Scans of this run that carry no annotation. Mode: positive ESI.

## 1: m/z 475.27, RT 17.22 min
273.1206(2.6)
310.9520(3.1)
317.1291(2.6)
329.1852(10.2)
347.1597(8.5)
348.2242(4.3)
357.0613(2.7)
368.9069(2.4)
383.2229(2.3)
387.2376(3.6)
393.1592(3.3)
411.1518(9.2)
411.9251(2.2)
413.1948(2.7)
415.2302(2.2)
421.2735(5.1)
427.4081(2.1)
428.2122(2.5)
429.2620(12.2)
430.1334(4.3)
431.1627(5.8)
434.1644(2.3)
439.2552(27.1)
443.1634(2.3)
447.0170(2.6)
456.2860(6.5)
457.1042(100.0)
457.9788(3.4)

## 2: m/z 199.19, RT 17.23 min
68.9708(10.0)
81.0451(11.0)
81.9913(10.8)
83.0410(19.5)
83.8815(6.7)
94.0725(7.5)
94.9511(8.7)
95.8990(8.4)
97.1205(20.9)
98.0219(13.8)
101.0322(6.4)
106.9085(7.4)
107.9744(8.6)
111.0234(5.6)
114.0982(5.6)
126.1510(8.0)
129.1730(5.8)
135.1253(9.9)
136.0295(6.6)
138.9051(21.2)
153.1217(19.5)
157.1121(38.5)
158.0735(10.3)
163.0057(12.4)
171.1124(34.2)
180.9964(100.0)
182.1645(9.8)
184.1516(14.7)

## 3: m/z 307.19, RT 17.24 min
97.9051(3.8)
189.1256(2.1)
203.1756(4.5)
229.0952(3.5)
235.1571(2.7)
243.2217(3.3)
245.0038(4.5)
247.0400(11.0)
248.7922(2.1)
251.0691(2.5)
261.0878(15.0)
263.0461(4.1)
265.0825(2.5)
271.0865(14.3)
274.9396(3.6)
279.2033(6.9)
288.0829(4.8)
289.0170(100.0)
290.1893(4.5)

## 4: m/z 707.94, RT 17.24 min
337.0675(9.1)
391.6657(12.5)
427.3248(15.0)
464.3692(10.6)
481.5138(12.8)
493.2313(23.4)
497.0161(11.0)
531.3089(9.2)
535.0139(9.1)
536.2300(16.1)
557.1049(18.1)
579.3955(10.8)
602.2689(14.8)
646.5728(10.7)
647.3784(15.9)
648.3520(26.7)
650.1365(30.0)
653.7347(14.0)
662.1796(20.1)
663.8793(12.3)
664.4315(27.2)
671.7264(17.0)
672.5057(13.2)
673.0148(13.5)
676.1689(14.8)
689.1519(100.0)
690.2523(88.9)
691.0835(39.3)

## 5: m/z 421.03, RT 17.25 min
199.1171(5.0)
225.1648(6.3)
227.0988(36.6)
237.0596(7.3)
251.0429(26.9)
253.0697(13.5)
265.0577(30.1)
275.1537(5.9)
276.2251(12.2)
293.0392(78.7)
294.1662(24.2)
339.2760(4.2)
343.1400(4.8)
357.1047(9.1)
359.2798(6.2)
360.9282(7.0)
367.0647(8.7)
374.2993(5.9)
375.1310(27.6)
376.0738(8.6)
377.2348(8.7)
384.1920(9.9)
385.1797(34.2)
386.0670(4.4)
388.8964(4.4)
393.0574(65.1)
402.1690(52.2)
403.1211(100.0)

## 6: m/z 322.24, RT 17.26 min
227.0744(9.1)
231.0682(6.6)
233.2187(5.5)
245.1194(5.8)
246.2038(2.2)
261.1977(2.0)
262.1377(4.6)
263.1747(18.0)
276.1488(3.6)
278.1363(2.9)
286.1734(11.0)
294.1280(4.9)
304.1843(100.0)
304.9407(12.2)

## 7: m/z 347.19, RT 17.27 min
199.1301(2.5)
208.9045(4.6)
219.1340(2.4)
221.1323(3.5)
231.1004(3.0)
241.0853(2.5)
243.2010(2.6)
245.1277(3.2)
260.8987(2.8)
264.1724(4.0)
265.1859(9.0)
267.1598(18.8)
269.2213(2.7)
273.1537(3.4)
283.1756(4.9)
285.2581(4.9)
287.2568(8.3)
289.0628(2.5)
293.1813(2.9)
301.0796(16.0)
302.0978(3.8)
303.0388(6.6)
311.0138(17.9)
315.0770(2.6)
317.1010(2.5)
319.1548(9.9)
329.1218(100.0)
329.9686(5.0)

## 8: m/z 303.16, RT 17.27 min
134.9964(2.7)
161.1179(2.7)
183.1761(4.2)
189.1206(2.5)
201.0071(3.5)
203.1030(2.5)
213.2033(2.3)
214.9725(2.9)
217.0512(2.6)
225.1058(2.7)
229.2545(7.3)
231.1784(3.8)
239.1441(5.1)
241.0612(3.5)
243.0953(11.7)
245.1531(4.4)
247.1534(3.3)
249.0450(2.5)
257.1379(25.7)
258.1558(3.6)
259.2887(11.5)
261.1474(8.9)
267.1022(16.1)
271.1182(6.0)
275.1999(7.8)
284.2638(5.9)
285.1075(100.0)
286.0667(3.1)

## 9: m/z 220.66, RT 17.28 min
99.0455(3.4)
136.9666(3.4)
147.0967(7.8)
149.0767(2.9)
149.9620(8.6)
151.0452(4.1)
157.0346(3.9)
159.1942(4.5)
160.1156(5.0)
161.0275(15.6)
162.1185(4.2)
162.9917(14.3)
164.1931(2.6)
165.0067(11.7)
173.9941(8.8)
174.9971(13.9)
176.1590(11.3)
176.9461(17.6)
178.0472(14.0)
179.0814(26.3)
191.1263(6.4)
192.1189(16.2)
192.9640(24.5)
201.9962(56.6)
203.0758(100.0)
204.0944(11.7)
205.0399(10.6)
206.0303(5.7)

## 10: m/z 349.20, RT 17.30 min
150.9360(2.6)
160.9715(2.2)
213.0995(2.2)
219.1679(2.1)
221.2384(2.4)
222.0686(2.5)
235.1633(3.2)
245.1213(4.0)
257.1768(3.0)
260.9886(4.2)
265.2803(2.2)
267.1856(8.3)
271.0977(5.3)
276.9433(2.9)
285.2160(5.6)
287.0780(4.7)
289.1849(8.2)
295.1818(4.4)
301.1232(3.2)
303.0510(19.5)
304.3046(3.1)
305.0531(4.4)
313.1349(21.1)
316.9171(2.2)
321.1530(6.3)
328.6623(2.6)
331.1425(100.0)
332.0220(5.6)

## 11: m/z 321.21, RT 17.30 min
187.0415(2.3)
203.1521(3.3)
207.0731(2.9)
215.1098(2.6)
221.1781(2.1)
223.1630(2.6)
227.1192(2.4)
229.1870(2.6)
239.1941(3.2)
241.2169(2.5)
247.0959(2.9)
257.1185(6.1)
259.2914(2.3)
261.0434(15.8)
267.0407(2.2)
275.1467(14.0)
276.0519(3.8)
277.1717(3.6)
279.1138(3.6)
285.1053(27.3)
289.0830(3.1)
293.1052(7.7)
303.0110(100.0)
304.0120(2.9)

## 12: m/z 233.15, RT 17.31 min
95.0614(3.7)
119.0712(4.1)
120.9250(6.9)
131.0796(2.6)
133.0731(4.4)
135.1680(7.8)
136.9230(3.6)
143.0882(3.5)
145.0769(4.4)
147.1922(5.8)
151.0383(4.8)
157.0646(2.3)
163.0707(4.7)
169.0401(2.9)
171.1782(2.3)
173.0320(19.3)
174.9918(5.7)
177.1876(12.4)
187.0936(25.3)
188.0371(3.5)
189.1183(11.5)
190.0843(2.1)
190.9967(38.7)
196.9994(5.1)
205.1487(16.7)
215.0710(100.0)
218.2413(4.2)

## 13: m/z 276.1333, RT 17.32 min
124.0716(4.0)
132.9925(3.3)
135.9854(2.9)
166.1163(3.9)
172.1159(2.9)
172.8945(3.5)
184.0846(3.3)
186.1121(11.6)
198.1050(2.6)
199.0469(2.6)
201.0974(3.1)
212.1093(4.2)
214.1612(3.4)
215.9548(8.8)
217.2140(5.6)
218.2042(2.9)
220.1880(4.1)
229.1414(4.1)
230.0136(24.7)
232.1158(13.9)
232.8474(5.0)
234.1072(4.6)
234.9994(5.5)
248.0134(40.3)
257.0122(5.1)
258.0193(100.0)
259.1772(14.9)
261.1457(3.4)

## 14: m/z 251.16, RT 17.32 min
173.1280(3.6)
187.0666(3.9)
189.0545(3.3)
191.0710(7.3)
193.1328(22.3)
195.1164(2.2)
205.0574(12.6)
207.0723(3.7)
209.1215(5.9)
215.0924(9.0)
223.0857(6.0)
233.0723(100.0)
234.0942(3.5)

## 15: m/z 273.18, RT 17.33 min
121.1454(2.7)
135.1201(2.3)
159.0706(3.9)
161.0160(5.5)
167.0985(2.2)
173.1553(2.7)
185.1890(3.8)
197.0572(6.8)
211.1010(3.0)
213.0908(10.6)
215.1167(6.7)
217.0835(4.2)
227.0538(14.2)
227.9145(2.5)
229.2243(5.0)
231.0766(9.0)
237.1309(26.0)
245.2208(8.6)
255.0693(100.0)

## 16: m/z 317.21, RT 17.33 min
149.1422(5.2)
161.0086(3.7)
175.1113(8.5)
189.0388(3.6)
201.0901(2.2)
203.2486(2.2)
209.2264(2.2)
210.9682(2.4)
215.0305(3.9)
219.1289(3.6)
227.0746(2.2)
228.9944(4.8)
233.1607(2.3)
239.2414(2.4)
243.1887(3.4)
253.0997(11.9)
255.2116(3.0)
257.1493(11.0)
259.0199(4.2)
260.9335(5.1)
263.0745(2.6)
271.1710(52.1)
273.0674(5.2)
275.1440(2.9)
281.0926(16.8)
289.1548(6.4)
299.1313(100.0)
300.1391(6.2)

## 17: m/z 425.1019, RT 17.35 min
249.2216(12.7)
277.1120(7.0)
297.1442(4.1)
343.2358(5.5)
345.9758(6.6)
347.1632(4.9)
351.2678(7.2)
361.2581(9.1)
363.2487(11.2)
364.1520(4.4)
365.3050(5.7)
371.0551(4.9)
374.1777(7.6)
375.0852(5.3)
378.0664(10.3)
379.0922(63.2)
380.0891(21.8)
381.0887(16.8)
382.1725(9.0)
389.1555(26.2)
392.0909(27.2)
393.3776(7.2)
397.0930(100.0)
398.1416(38.8)
406.1703(36.5)
407.1617(65.9)
408.1467(11.3)

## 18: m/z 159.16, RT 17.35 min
57.9858(3.1)
101.9875(100.0)
102.9191(98.1)
116.0966(3.0)
116.9936(8.9)
130.9861(4.5)
140.9700(7.6)

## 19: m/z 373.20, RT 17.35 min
209.1840(2.9)
217.1749(2.4)
243.0392(2.2)
245.2247(3.0)
246.0804(3.1)
255.1684(2.2)
259.1281(3.3)
281.1302(4.7)
285.1391(3.4)
291.0578(2.5)
299.2549(4.7)
309.1676(7.6)
312.2482(2.4)
313.0732(7.3)
315.2267(2.7)
327.1125(21.0)
328.1968(5.4)
329.2968(4.3)
330.1767(3.3)
331.2167(3.3)
336.2101(2.8)
337.1631(22.4)
341.2383(6.2)
344.2084(3.2)
345.1393(4.3)
354.1911(26.1)
355.0858(100.0)
356.1803(3.4)

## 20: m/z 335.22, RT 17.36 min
189.0212(3.0)
201.1124(3.4)
205.0623(2.1)
207.1429(4.6)
208.0547(2.2)
215.2136(3.0)
221.1745(2.5)
247.0160(3.1)
253.3203(2.3)
257.1738(2.8)
263.1607(4.5)
271.2594(9.9)
275.1698(9.0)
276.9706(7.7)
279.0450(5.0)
285.1532(2.1)
289.0663(13.0)
290.1208(2.8)
291.2170(2.6)
293.1898(2.5)
299.1265(16.7)
305.0713(2.1)
306.9885(4.6)
317.1396(100.0)
317.9751(3.8)

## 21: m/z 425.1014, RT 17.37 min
250.2706(6.6)
278.0116(5.3)
298.0738(5.8)
299.1607(8.5)
351.2523(5.6)
352.1694(9.1)
362.1909(6.6)
363.3086(29.1)
364.0342(8.6)
365.1563(8.8)
378.9782(21.9)
380.1080(43.1)
381.0787(42.5)
382.1847(27.2)
383.2594(16.0)
384.0386(5.3)
389.2084(18.7)
389.9740(11.9)
390.9971(12.3)
393.0085(17.0)
394.1790(6.8)
397.1457(51.3)
398.0454(100.0)
399.0941(22.5)
407.2032(57.4)
408.1394(55.1)
409.0924(25.8)
416.9479(5.9)

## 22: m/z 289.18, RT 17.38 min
185.0377(2.0)
201.0359(4.4)
211.1242(3.9)
215.0894(2.1)
225.2228(3.8)
227.2063(4.5)
229.1100(8.4)
231.0601(3.5)
233.0716(3.3)
243.1599(17.4)
245.0429(7.9)
246.0477(2.1)
247.0788(5.0)
248.0360(3.1)
253.0764(10.2)
261.1748(7.5)
271.1142(100.0)
272.1053(4.4)

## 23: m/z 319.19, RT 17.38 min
163.0882(2.2)
183.0491(2.3)
199.1204(2.4)
203.1466(3.7)
219.1474(2.6)
223.2310(2.1)
226.9598(2.7)
241.1309(5.1)
243.1200(2.1)
245.1528(8.3)
255.0965(5.0)
257.1915(2.4)
259.1288(6.4)
261.1737(4.9)
273.1160(19.9)
275.1306(3.2)
277.1403(2.5)
281.1796(2.5)
283.0994(22.2)
291.2339(4.8)
301.1537(100.0)
301.8833(3.3)

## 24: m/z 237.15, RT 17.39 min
108.9759(2.8)
137.1416(3.2)
149.1027(3.3)
163.0287(6.1)
172.9825(3.2)
175.1395(2.5)
177.0472(13.3)
179.1331(2.6)
181.0739(3.5)
191.0842(8.2)
193.0737(4.0)
195.0264(4.5)
200.9172(4.1)
209.1363(9.8)
219.0835(100.0)
219.9653(4.6)

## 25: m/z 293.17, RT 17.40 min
158.9652(2.6)
161.0688(2.8)
177.1734(3.4)
205.0396(3.7)
207.0264(3.2)
215.1298(4.1)
217.2711(2.9)
219.1287(14.0)
220.1780(7.5)
221.0569(2.4)
229.1901(4.0)
233.2039(3.9)
237.1310(3.0)
247.1487(24.5)
248.1322(3.1)
249.0334(4.3)
251.0528(7.5)
257.1744(10.3)
261.0804(4.5)
263.0323(2.4)
265.0492(7.1)
275.1182(100.0)
276.0548(5.4)

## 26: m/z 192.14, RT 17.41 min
99.9745(2.5)
107.8663(6.6)
109.9739(12.5)
118.8906(34.1)
121.9421(73.8)
123.1102(3.0)
136.0114(100.0)
137.0017(4.0)
147.0455(8.4)
148.9751(3.4)
149.9715(42.4)
150.9714(9.2)
156.0878(2.6)
163.1483(3.7)
164.0257(12.2)
165.1122(2.4)
174.0426(26.9)
174.9770(9.0)
177.1288(2.9)

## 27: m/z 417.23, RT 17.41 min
272.1959(3.9)
289.1784(3.2)
290.0411(3.0)
293.2845(2.4)
311.2345(2.9)
313.3034(2.2)
329.1729(3.8)
335.0947(4.5)
336.2652(2.2)
339.0855(2.4)
343.2365(2.2)
345.1463(2.2)
353.3088(6.2)
357.0291(4.6)
359.1631(3.2)
363.4327(2.2)
371.1326(9.7)
372.0853(3.0)
373.2828(4.1)
381.2265(15.1)
385.0126(2.6)
389.1235(3.3)
399.0225(100.0)
399.9989(10.9)

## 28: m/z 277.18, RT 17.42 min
163.0931(2.7)
173.1050(3.6)
177.1433(2.6)
189.1942(4.0)
191.0297(2.6)
199.0989(2.3)
200.9683(3.2)
203.2356(2.4)
213.0671(3.4)
215.1607(2.7)
217.0984(4.0)
221.0988(3.9)
223.1585(2.6)
231.1828(23.5)
235.2186(16.8)
241.0554(12.2)
247.2419(2.3)
249.1360(9.1)
259.0334(100.0)
259.9794(3.8)

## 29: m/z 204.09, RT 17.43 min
122.0521(2.4)
126.0221(65.1)
137.9347(16.7)
143.9025(5.0)
147.9289(3.1)
160.0401(3.8)
162.1680(6.4)
163.1360(3.5)
167.9640(30.9)
176.0486(7.2)
177.1174(2.3)
185.9938(100.0)
186.9198(3.3)
189.0173(3.6)

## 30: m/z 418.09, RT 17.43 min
272.1446(14.3)
273.1145(10.2)
355.0788(2.8)
357.2369(2.0)
372.3735(3.1)
373.1019(6.5)
381.1266(2.5)
382.1504(4.6)
383.0987(2.2)
399.1554(17.2)
400.0732(100.0)
401.1891(4.6)

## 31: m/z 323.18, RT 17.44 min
170.9075(2.8)
189.2007(2.2)
195.0035(2.8)
197.1386(2.7)
206.9341(2.1)
217.0951(3.1)
220.9645(2.4)
235.2189(2.2)
245.1619(3.7)
249.1371(2.8)
259.1454(8.7)
263.2004(6.9)
265.2714(3.5)
267.3288(2.2)
277.0037(20.3)
279.0967(3.4)
281.2254(2.0)
287.0352(15.4)
290.9033(4.2)
295.2393(3.3)
305.1093(100.0)
306.1357(7.4)

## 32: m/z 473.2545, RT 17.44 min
239.2823(2.9)
257.2875(3.1)
274.8924(3.5)
285.0117(3.2)
327.1453(10.7)
329.1848(3.1)
345.1120(25.7)
346.2596(3.3)
359.3335(2.6)
363.1350(2.8)
367.3361(4.6)
373.1674(3.1)
388.9926(2.8)
399.2926(2.8)
401.3590(4.1)
409.3210(12.0)
411.2050(7.8)
413.2723(5.7)
419.3113(4.5)
427.2153(7.9)
428.1333(10.4)
429.2579(6.9)
437.1362(28.1)
437.7199(4.1)
445.0600(5.4)
454.2444(19.3)
455.2054(100.0)
456.2570(7.7)

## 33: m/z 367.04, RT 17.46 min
221.1028(9.3)
240.1614(2.2)
243.1633(2.0)
265.2547(2.3)
269.3023(2.4)
291.2826(2.8)
293.1475(3.2)
303.0942(3.3)
305.1268(5.8)
307.1745(5.2)
311.2944(2.5)
321.1354(21.0)
322.1707(4.8)
323.2961(3.1)
324.6987(2.4)
325.2514(5.8)
330.0988(2.9)
331.1090(17.6)
335.2747(2.5)
339.2941(2.3)
348.1543(25.3)
348.9766(100.0)
350.0695(4.5)

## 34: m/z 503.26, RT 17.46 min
211.1353(2.3)
251.1595(2.8)
307.0951(2.7)
329.2936(2.4)
347.1753(3.3)
375.0672(8.3)
375.9897(3.6)
411.4408(2.1)
415.0962(2.6)
417.3627(3.0)
421.1100(3.7)
438.9347(2.7)
439.4384(3.9)
442.3346(5.1)
443.0599(4.3)
449.2544(6.2)
457.1014(14.4)
458.2255(5.6)
459.0201(3.1)
461.2028(2.8)
467.2746(26.9)
468.1479(2.0)
471.0042(3.8)
474.7234(2.5)
484.5184(5.3)
485.1408(100.0)
486.0597(12.7)

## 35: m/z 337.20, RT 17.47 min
189.1409(2.2)
221.2061(3.4)
235.0772(2.9)
263.0264(4.3)
265.1192(2.6)
273.2455(8.8)
277.1454(4.8)
279.0656(4.7)
281.2708(2.3)
291.0497(16.8)
293.0191(2.3)
294.9584(3.9)
301.1057(22.8)
304.9805(5.7)
309.0318(4.6)
319.0358(100.0)
320.0449(10.9)
324.7093(3.2)

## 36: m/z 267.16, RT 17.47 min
164.9825(3.9)
168.9301(2.5)
181.2017(2.3)
193.0627(2.3)
205.0256(3.3)
207.0403(5.7)
208.9840(2.3)
221.0667(13.4)
222.9877(2.6)
225.0656(7.9)
231.1757(10.6)
235.1358(2.0)
239.0396(7.9)
249.0923(100.0)
250.0745(4.2)

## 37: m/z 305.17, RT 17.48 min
175.1532(3.0)
177.1530(2.4)
203.2337(5.4)
209.2317(3.3)
212.9990(3.2)
215.0730(2.2)
217.0794(4.3)
219.1572(2.6)
221.0631(2.4)
227.1107(2.2)
231.1533(3.2)
241.0284(2.5)
245.1263(11.4)
247.2081(4.1)
249.1713(3.2)
259.0788(22.3)
261.1777(9.4)
263.0612(4.8)
269.1406(16.3)
276.9928(6.0)
286.1453(3.8)
287.0492(100.0)
288.2061(2.3)
305.1722(6.7)

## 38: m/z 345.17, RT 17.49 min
145.0627(2.7)
171.9726(2.7)
200.0789(2.0)
205.2035(2.3)
217.1508(4.6)
217.9154(4.1)
225.0769(2.3)
229.1098(2.6)
245.2614(2.4)
253.1424(2.8)
261.1003(2.3)
263.2177(2.2)
267.0023(2.2)
271.0011(8.0)
273.1373(2.0)
275.2364(2.3)
281.1629(5.3)
282.8250(3.2)
285.1450(7.0)
286.2040(2.1)
299.1851(15.9)
301.3431(4.4)
303.1623(7.4)
309.0874(11.3)
313.0913(7.2)
317.1816(9.7)
327.0806(100.0)
328.0429(5.5)

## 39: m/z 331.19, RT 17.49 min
203.1739(3.5)
225.0561(2.1)
239.1640(2.1)
245.2979(2.1)
249.1991(2.0)
251.2299(2.4)
253.1567(3.0)
257.1487(3.6)
267.2933(6.2)
271.0463(6.6)
272.2087(2.1)
272.9729(2.8)
285.1191(18.0)
286.0887(2.7)
287.1074(2.6)
289.2512(2.2)
295.1741(17.3)
299.3460(3.0)
303.2596(8.0)
313.1291(100.0)
314.1355(2.4)

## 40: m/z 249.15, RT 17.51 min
133.1291(2.8)
147.0738(2.2)
161.0422(4.0)
174.9849(3.8)
185.0927(5.7)
187.1479(2.2)
189.0866(8.5)
190.9989(2.8)
193.1189(6.5)
203.0589(16.7)
205.0618(4.7)
207.0833(17.6)
213.1212(8.0)
217.0611(4.5)
220.9930(17.5)
231.0150(100.0)
232.0292(8.3)
234.1082(2.7)

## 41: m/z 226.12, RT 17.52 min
104.9062(100.0)
166.0017(3.1)
166.9107(2.1)
179.9121(2.9)
181.0573(2.2)
183.0014(2.2)
184.1229(2.9)
184.8526(2.6)
194.0149(5.6)
198.1921(5.7)
208.0076(29.2)
209.1636(5.3)
211.1748(2.1)

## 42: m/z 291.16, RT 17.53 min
144.9701(2.9)
177.1718(2.0)
197.1130(8.7)
203.1924(4.6)
207.2097(3.5)
217.1328(2.7)
227.1742(4.4)
229.0460(3.7)
230.9958(10.1)
232.1456(2.0)
232.9554(3.4)
245.1104(20.0)
247.2361(6.1)
249.0847(4.8)
255.1538(11.8)
259.1555(2.9)
261.2181(3.1)
263.1597(5.6)
272.0293(4.1)
273.0621(100.0)
274.0056(3.9)

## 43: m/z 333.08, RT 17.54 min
143.9824(14.6)
189.1004(3.3)
269.1624(5.1)
271.1324(6.8)
273.1387(9.6)
275.0632(3.1)
287.0865(20.7)
288.2106(3.5)
289.1719(5.2)
291.2296(3.2)
297.1612(16.4)
301.2014(3.6)
305.1241(13.5)
314.1490(8.3)
315.1211(100.0)
316.0692(5.4)

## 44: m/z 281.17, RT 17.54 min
113.0684(2.9)
153.1328(3.4)
154.1552(2.0)
161.1973(3.3)
163.1876(3.0)
167.1030(2.2)
183.0750(2.9)
187.0092(2.6)
193.0714(2.4)
194.9717(3.7)
205.0802(2.7)
207.0812(2.2)
209.1058(3.9)
217.0685(3.7)
219.0533(4.3)
221.1158(9.7)
222.1332(2.7)
223.1721(4.6)
225.1467(3.3)
235.0276(19.2)
236.1012(3.7)
239.1327(8.3)
245.0112(9.2)
249.1339(5.7)
253.2510(5.4)
263.0872(100.0)
264.1150(10.3)

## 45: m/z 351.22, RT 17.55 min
177.2195(2.4)
179.1770(2.1)
188.9153(2.0)
193.2197(3.2)
205.0522(3.8)
223.0193(2.2)
231.2191(2.5)
237.0662(3.2)
249.0785(5.5)
250.9168(2.4)
267.2245(2.1)
277.0968(2.0)
287.1865(10.7)
288.9838(2.6)
291.0977(3.1)
292.2219(3.5)
297.1287(5.2)
305.0732(13.1)
306.1712(7.5)
307.0870(3.6)
310.3727(2.2)
315.1581(17.9)
332.1476(4.6)
333.0842(100.0)
334.0449(13.6)

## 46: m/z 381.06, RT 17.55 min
179.0392(2.4)
233.0580(2.3)
235.1178(5.0)
265.2570(3.1)
291.1378(4.4)
293.0175(3.6)
295.0653(3.3)
299.2220(6.1)
300.0974(3.3)
301.0877(3.1)
306.9871(4.0)
313.0406(2.5)
317.0417(10.6)
321.1470(4.1)
323.7925(3.1)
325.1911(4.0)
327.0718(3.3)
331.0027(2.5)
334.2626(3.3)
335.2108(13.4)
336.3032(6.5)
345.0035(14.8)
348.8229(6.8)
351.0555(3.5)
353.2525(9.6)
362.0754(14.4)
363.0221(100.0)
364.1310(6.3)

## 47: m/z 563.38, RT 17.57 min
343.3080(1.1)
371.8852(1.2)
391.3987(2.4)
431.0435(2.8)
434.9293(2.3)
436.3191(1.6)
446.0485(1.4)
457.8350(2.3)
480.9148(1.2)
482.1432(1.2)
491.0506(1.9)
500.1558(3.4)
501.1390(1.6)
503.1140(3.3)
505.3805(5.8)
509.3256(1.3)
510.0621(1.2)
517.1981(6.7)
518.1940(3.3)
519.0966(5.2)
520.3609(1.1)
527.0562(9.1)
527.7404(3.4)
535.1248(1.2)
544.4865(1.5)
545.1669(44.1)
546.0693(14.7)
563.3736(100.0)

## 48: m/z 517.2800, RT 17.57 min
331.3782(2.0)
353.1316(2.0)
371.2719(5.2)
389.2310(12.5)
419.0809(3.0)
427.1123(2.0)
429.2470(3.4)
435.2490(6.8)
443.5031(2.1)
452.6564(3.6)
453.2451(7.2)
455.1221(3.2)
457.2353(3.6)
469.1528(2.9)
471.2747(6.9)
473.3037(3.3)
481.2095(11.8)
482.1754(6.8)
485.2140(3.5)
497.4689(2.5)
499.1208(100.0)
499.9672(11.6)

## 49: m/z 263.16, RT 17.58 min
135.0067(3.1)
143.0562(2.2)
147.1534(4.1)
159.1043(8.6)
160.9437(6.0)
167.1103(2.5)
173.1023(3.0)
175.1716(2.5)
180.9905(3.0)
185.1976(4.2)
189.1447(5.9)
190.0946(3.0)
199.1142(6.8)
203.0583(19.1)
205.0659(5.7)
207.0124(11.1)
209.1126(2.5)
217.0372(17.7)
217.8038(2.8)
219.1203(3.4)
220.9885(8.4)
227.1689(14.0)
233.2235(4.1)
235.0369(9.2)
242.0308(2.4)
244.3047(2.3)
245.0898(100.0)
245.9778(3.3)

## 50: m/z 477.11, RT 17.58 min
285.2767(2.4)
303.0442(2.3)
313.2060(4.2)
331.2664(7.3)
349.1087(2.9)
378.3289(3.6)
395.2010(2.6)
396.3171(3.2)
399.1668(3.5)
404.3375(2.3)
413.1750(12.0)
414.1615(4.9)
417.0941(2.5)
419.1060(3.4)
423.1776(6.0)
431.0871(24.9)
432.1471(6.6)
433.0925(3.1)
434.4167(3.2)
440.2439(3.9)
441.1200(22.0)
458.1768(38.4)
459.1392(100.0)
459.9689(4.2)

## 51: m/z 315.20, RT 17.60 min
123.0194(4.3)
137.0056(3.2)
173.2078(2.7)
197.0818(3.1)
199.2066(2.9)
201.1211(4.2)
205.0736(3.8)
213.2047(2.6)
215.2389(3.5)
217.1490(2.3)
219.0553(3.5)
239.1466(3.1)
241.1077(9.8)
245.2023(2.9)
251.2168(2.6)
253.1189(2.6)
255.0628(13.6)
257.0809(3.6)
258.9604(3.0)
269.1804(23.1)
271.0486(5.3)
273.1122(6.3)
279.1038(10.5)
284.9341(2.7)
287.1613(8.0)
297.1262(100.0)
297.8266(3.4)
300.1126(4.6)

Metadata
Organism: Ircinia campana
MS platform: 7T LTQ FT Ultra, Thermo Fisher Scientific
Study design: Dissolved organic matter in reef seawater was profiled to test how sponge metabolism changes its composition. Seawater entering (inhalant) and exiting (exhalent) two Caribbean sponge species was compared with off reef seawater.
Sample: material: seawater dissolved organic matter extract; method: reverse phase LC, positive ESI, FT-ICR; treatment: inhalant reef water; setting: near-shore hard bottom reef
Dataset: MetaboLights MTBLS281 - GNPS Sponge exhalent seawater contains a unique chemical profile of dissolved organic matter
